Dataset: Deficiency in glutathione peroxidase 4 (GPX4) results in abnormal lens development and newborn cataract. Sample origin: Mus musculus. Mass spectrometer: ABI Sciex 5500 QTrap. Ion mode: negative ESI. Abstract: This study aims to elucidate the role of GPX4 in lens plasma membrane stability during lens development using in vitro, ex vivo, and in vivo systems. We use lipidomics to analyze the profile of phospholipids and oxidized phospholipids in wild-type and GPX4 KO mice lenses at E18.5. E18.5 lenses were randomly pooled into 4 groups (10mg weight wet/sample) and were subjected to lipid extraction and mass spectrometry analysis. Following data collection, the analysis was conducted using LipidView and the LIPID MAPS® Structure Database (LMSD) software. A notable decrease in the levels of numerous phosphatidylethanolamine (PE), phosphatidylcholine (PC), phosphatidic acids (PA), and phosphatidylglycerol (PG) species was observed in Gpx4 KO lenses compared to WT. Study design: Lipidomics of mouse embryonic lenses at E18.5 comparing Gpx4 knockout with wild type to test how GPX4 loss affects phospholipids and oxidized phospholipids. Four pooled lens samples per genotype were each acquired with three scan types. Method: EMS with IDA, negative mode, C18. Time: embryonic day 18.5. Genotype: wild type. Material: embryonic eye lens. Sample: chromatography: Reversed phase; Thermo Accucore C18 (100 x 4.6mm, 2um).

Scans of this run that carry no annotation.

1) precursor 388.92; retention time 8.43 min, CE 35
strong (>30%): 388.53
medium (5-30%): 304.37 308.55 320.41 328.42 348.51 368.43
weak (<5%): 200.40 211.20 214.50 224.28 225.18 234.13 240.19 241.08 244.47 260.35 264.35 274.14 284.38 300.42 302.50 310.08 324.30 332.48 340.55 342.56 370.41

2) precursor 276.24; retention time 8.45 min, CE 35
strong (>30%): 215.34 233.46 235.47 276.43
medium (5-30%): 130.34 141.29 155.24 171.45 186.36 191.28 192.13 195.90 200.28 207.32 211.10 211.60 213.02 230.81 231.41 232.29 247.23 248.88 255.50

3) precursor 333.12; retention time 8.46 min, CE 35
strong (>30%): 228.42 312.48
medium (5-30%): 159.46 160.24 180.28 188.27 198.33 206.36 208.37 230.53 232.44 244.31 248.34 252.48 264.38 268.32 272.30 292.39 314.68
weak (<5%): 210.26 284.31 288.34

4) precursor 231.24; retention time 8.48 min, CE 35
strong (>30%): 182.40 190.43 210.34
medium (5-30%): 140.27 143.16 144.38 163.94 170.36 184.13 202.57 212.97 215.46
weak (<5%): 116.34 122.49 185.17 231.24

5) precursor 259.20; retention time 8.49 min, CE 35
strong (>30%): 154.31 174.37 238.49
medium (5-30%): 110.41 154.95 156.13 170.50 175.30 192.20 194.51 196.75 198.00 198.43 210.32 218.37 230.44 259.59
weak (<5%): 164.06 189.98 192.66 196.23 214.40 240.82

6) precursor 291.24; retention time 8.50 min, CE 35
strong (>30%): 186.43 206.30 210.36 230.29 250.41
medium (5-30%): 114.45 138.38 164.28 166.36 182.36 202.30 204.29 208.26 222.33 226.42 234.06 242.22 262.49 270.14 272.33
weak (<5%): 247.13 291.43

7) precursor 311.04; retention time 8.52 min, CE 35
strong (>30%): 222.20 226.34 250.44 270.31 274.29 290.39 292.33
medium (5-30%): 112.23 136.34 142.51 162.89 166.51 186.35 194.15 198.11 202.37 204.52 206.35 224.42 230.49 241.84 242.40 246.40 251.28 266.19 266.88
weak (<5%): 174.82 216.19

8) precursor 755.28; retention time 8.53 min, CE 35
strong (>30%): 204.32 306.41 308.53 310.37 328.40 357.14 361.42 376.61 408.32 434.41 440.53 450.45 454.38 466.45 479.44 488.30 490.42 512.52 528.55 530.48 550.48 554.46 570.56 634.57 674.65 694.80 714.69 734.63

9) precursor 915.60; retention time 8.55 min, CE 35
strong (>30%): 388.68 606.97
medium (5-30%): 346.67 400.69 436.71 448.68 478.73 490.75 655.04 697.11 709.05 915.31

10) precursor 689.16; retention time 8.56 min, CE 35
strong (>30%): 322.94 324.46 330.15 358.41 370.50 388.34 390.36 400.55 418.30 420.35 440.52 444.58 464.40 472.73 473.56 476.39 482.53 484.40 500.53 504.40 544.53 568.51 588.55 595.44 608.68 628.57 648.54 668.66

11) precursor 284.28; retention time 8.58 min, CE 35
strong (>30%): 243.30 244.19 264.49 284.53
medium (5-30%): 116.18 132.14 136.80 160.56 171.00 172.01 178.15 180.26 182.31 195.72 199.75 202.37 217.52 220.11 221.38 237.26 239.40 245.93 255.33 256.47 263.32
weak (<5%): 186.14 238.74

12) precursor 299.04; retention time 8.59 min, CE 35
strong (>30%): 154.21 196.38 238.47
medium (5-30%): 174.26 194.28 210.43 214.43 252.36 258.44 278.39
weak (<5%): 230.47 299.31

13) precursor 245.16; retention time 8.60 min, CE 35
strong (>30%): 180.56 204.36 216.45 224.43
medium (5-30%): 152.39 156.42 176.81 198.48 217.29 244.98
weak (<5%): 110.23 178.21 182.71 205.39

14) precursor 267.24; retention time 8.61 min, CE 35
strong (>30%): 182.37 216.49 226.40 246.51
medium (5-30%): 116.18 118.42 128.33 136.09 142.23 154.12 162.48 164.50 166.10 178.43 180.25 180.65 186.96 198.14 198.91 206.41 222.62 238.41

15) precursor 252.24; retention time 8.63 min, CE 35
strong (>30%): 147.47 152.28 168.66 179.50 205.75 211.59 213.55 252.30
medium (5-30%): 119.50 125.45 136.29 160.59 163.43 191.31 191.95 207.20 231.63 249.38

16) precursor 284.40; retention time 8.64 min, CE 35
strong (>30%): 180.26 244.33 264.35 284.38
medium (5-30%): 136.21 152.30 180.93 194.17 194.68 196.44 198.35 198.84 200.35 216.40 217.30 219.73 220.41 222.38 224.41 246.82 256.26
weak (<5%): 116.13 156.15 160.09 225.21 242.09

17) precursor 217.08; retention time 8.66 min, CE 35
strong (>30%): 132.33 152.26 156.36 176.42 196.36 217.27
medium (5-30%): 110.32 112.39 148.25 153.40 158.21 168.58 170.49 172.49 188.28 197.38 198.33
weak (<5%): 133.00

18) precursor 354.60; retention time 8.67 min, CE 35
strong (>30%): 314.42 334.46 354.47
medium (5-30%): 210.43 228.38 230.29 248.39 270.44 274.38 290.39 294.43
weak (<5%): 174.13 204.34 222.35 228.96 232.39 242.29 250.39 254.47 266.27 306.50 326.40 335.66

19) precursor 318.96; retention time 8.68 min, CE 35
strong (>30%): 214.35 278.41 298.30
medium (5-30%): 144.47 186.38 194.30 202.52 204.30 210.40 216.33 220.38 230.37 232.09 234.39 238.42 254.51 258.61 300.39 319.34
weak (<5%): 260.16

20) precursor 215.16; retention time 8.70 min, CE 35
strong (>30%): 156.34
medium (5-30%): 152.45 154.37 154.98 155.52 157.02 194.31

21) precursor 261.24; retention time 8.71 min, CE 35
strong (>30%): 214.50 240.38
medium (5-30%): 154.32 155.12 220.58
weak (<5%): 136.20 176.79 200.47

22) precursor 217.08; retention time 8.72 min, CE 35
strong (>30%): 112.36 148.20 156.56 196.51
medium (5-30%): 120.17 130.29 132.29 146.20 148.76 157.20 170.17 172.35 176.51 177.22 188.76 189.60
weak (<5%): 176.08

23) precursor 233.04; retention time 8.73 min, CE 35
strong (>30%): 168.34 186.42 214.37
medium (5-30%): 116.25 147.39 164.32 166.42 172.20 188.35 196.24 204.38 212.35 215.00

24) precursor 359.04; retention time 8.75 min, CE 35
strong (>30%): 254.36 298.42 316.52 318.49 338.39
medium (5-30%): 171.67 234.59 256.33 258.31 270.24 273.82 274.51 278.31 312.75 314.59 340.52 356.79
weak (<5%): 226.89 244.20

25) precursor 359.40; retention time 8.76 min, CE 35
strong (>30%): 250.38 319.44 359.77
medium (5-30%): 171.22 205.80 244.80 254.45 258.05 278.08 298.10 314.85 316.38 318.18 318.62 338.39 339.38 356.74
weak (<5%): 211.26 330.66

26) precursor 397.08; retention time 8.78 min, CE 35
strong (>30%): 308.56 316.50 336.43 356.41 376.37
medium (5-30%): 180.49 208.25 210.21 212.21 232.29 250.31 252.53 266.42 272.37 276.31 290.13 292.43 296.23 298.17 310.58 312.47 314.60 318.42 328.43 330.39 332.52 352.51 378.48

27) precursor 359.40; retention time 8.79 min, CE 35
strong (>30%): 298.40 359.59
medium (5-30%): 214.23 232.14 234.22 254.36 255.60 275.31 312.62 314.72 316.32 338.48 339.23 342.51 356.72
weak (<5%): 202.15 230.18 272.22 274.04 290.22 356.04

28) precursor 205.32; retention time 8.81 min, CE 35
strong (>30%): 164.30 184.44 205.38
medium (5-30%): 116.31 120.30 136.38 140.37 156.42 158.92 160.13 186.24

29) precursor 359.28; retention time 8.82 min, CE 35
strong (>30%): 254.35 298.39 316.38 318.38 338.41 356.69
medium (5-30%): 222.28 231.96 243.96 246.19 260.28 274.03 274.46 278.24 290.19 294.30 310.37 312.61 330.40 330.88
weak (<5%): 300.21

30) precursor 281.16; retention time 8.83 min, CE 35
strong (>30%): 152.04 176.47 216.32 220.50 232.10 240.35 260.38
medium (5-30%): 130.49 148.25 182.19 192.39 200.35 234.45
weak (<5%): 214.10 262.66

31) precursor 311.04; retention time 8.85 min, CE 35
strong (>30%): 226.42 250.42 270.41 274.14 290.33 292.37
medium (5-30%): 137.36 144.09 162.47 174.42 182.68 194.32 202.32 204.44 206.38 242.33 246.33 264.25 266.26

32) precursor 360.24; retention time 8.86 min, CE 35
strong (>30%): 321.07 360.47
medium (5-30%): 144.40 251.54 299.43 319.38 341.12
weak (<5%): 223.26 259.02 300.14

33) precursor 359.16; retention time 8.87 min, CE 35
strong (>30%): 226.67 254.45 298.23 318.53 338.42 359.50
medium (5-30%): 340.41 356.40
weak (<5%): 156.87

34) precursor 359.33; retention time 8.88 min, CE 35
strong (>30%): 359.70
medium (5-30%): 312.76 315.70 316.25 330.31 356.39 356.70
weak (<5%): 181.89 232.01 253.98 262.23 298.14

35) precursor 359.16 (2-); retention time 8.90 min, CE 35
strong (>30%): 254.49 298.23 312.71 318.31 331.06 338.45 356.62 361.79
medium (5-30%): 278.28 294.29

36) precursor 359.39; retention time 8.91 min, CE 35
strong (>30%): 298.16 318.35 359.64
medium (5-30%): 254.21 256.20 274.21 312.74 319.11 338.53
weak (<5%): 132.06 172.04 258.86 292.27 316.26 339.90

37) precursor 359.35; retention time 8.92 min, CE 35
strong (>30%): 254.29 318.47 319.41 338.37
medium (5-30%): 294.72 316.78
weak (<5%): 297.98

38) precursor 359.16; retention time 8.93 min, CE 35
strong (>30%): 254.57 298.22 318.39 338.44
medium (5-30%): 104.19 218.75 232.10 270.20 274.32 300.29 310.48 314.24 331.15 356.75
weak (<5%): 315.99 339.77

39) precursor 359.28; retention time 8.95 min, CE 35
strong (>30%): 254.30 274.47 298.39 318.49 338.33 359.60
medium (5-30%): 147.09 185.52 255.21 278.04 297.89 310.52 312.98 316.24 316.86 330.68 356.66
weak (<5%): 169.10

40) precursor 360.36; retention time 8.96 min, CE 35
strong (>30%): 320.32 340.47 360.46
medium (5-30%): 144.40 172.65 231.34 236.72 244.13 252.67 274.20 276.48 282.29 292.35 296.40 300.18 300.59 302.35 314.16 317.43 339.49
weak (<5%): 149.90 254.18 256.04

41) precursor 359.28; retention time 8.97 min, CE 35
strong (>30%): 254.34 298.34 316.29 318.46 338.36
medium (5-30%): 180.42 230.14 252.47 270.25 274.42 310.48 312.73 314.36 340.59 356.67
weak (<5%): 234.19 250.30

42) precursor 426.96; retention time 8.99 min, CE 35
strong (>30%): 426.62
medium (5-30%): 302.40 346.41 366.51 386.31 406.48
weak (<5%): 214.18 234.48 262.17 282.17 290.35 302.88 318.25 318.68 322.34 326.60 330.46 336.19 340.39 342.47 342.94 358.39 360.58 368.30 380.78 382.55

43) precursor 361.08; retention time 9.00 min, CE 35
strong (>30%): 300.42 320.41 340.41
medium (5-30%): 168.36 192.28 216.82 223.27 228.26 240.11 244.47 252.33 256.45 270.20 272.39 274.02 276.28 280.45 301.56 312.40 314.53 316.56 342.51
weak (<5%): 209.07 278.62 292.68

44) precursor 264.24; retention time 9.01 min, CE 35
strong (>30%): 109.32
medium (5-30%): 122.37 171.61
weak (<5%): 243.32

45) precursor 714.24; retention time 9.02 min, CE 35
strong (>30%): 714.03
medium (5-30%): 549.80 550.81
weak (<5%): 384.51 385.66 386.29 491.49 492.66 493.69 515.79 517.08 533.80 534.66 535.82 548.64 551.58 573.84 657.04 657.95

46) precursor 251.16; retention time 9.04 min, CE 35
strong (>30%): 146.21 166.44 182.49 210.30 214.64 230.40
medium (5-30%): 122.45 148.51 164.52 178.54 179.21 186.31 190.32 206.40 210.95 214.30 222.76 232.05 251.22
weak (<5%): 184.59

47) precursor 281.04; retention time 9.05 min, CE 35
strong (>30%): 172.39 196.31 216.35 220.35 240.60 260.25
medium (5-30%): 144.43 166.50 176.22 176.64 192.30 194.31 200.05 214.42 234.38 240.21 281.27
weak (<5%): 180.34 200.56 208.24

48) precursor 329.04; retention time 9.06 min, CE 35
strong (>30%): 112.27 244.31 282.54 288.37 308.40
medium (5-30%): 132.48 174.45 202.20 204.44 210.12 218.26 220.36 222.48 224.46 232.39 240.39 242.37 247.96 268.04 268.53 274.29 278.14 280.33 300.48 310.87
weak (<5%): 178.02 228.80

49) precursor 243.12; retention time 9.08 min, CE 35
strong (>30%): 150.00 154.45 178.41 194.34 202.39 222.37 225.24
medium (5-30%): 110.35 128.36 130.30 162.29 166.08 174.50 180.73 182.32 198.04 198.55 214.42 223.17
weak (<5%): 178.85

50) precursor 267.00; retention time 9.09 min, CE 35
strong (>30%): 178.29 182.19 216.22 226.29 246.38
medium (5-30%): 130.32 146.28 154.40 160.38 162.46 165.05 186.32 190.68 198.43 199.11 206.29 218.46 220.38 222.35 238.36 238.79
weak (<5%): 163.01

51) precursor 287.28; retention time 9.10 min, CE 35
strong (>30%): 132.38 232.25
medium (5-30%): 112.32 116.31 168.40 182.49 198.09 202.45 206.30 222.37 233.37 240.37 246.28 266.47 287.48
weak (<5%): 240.79
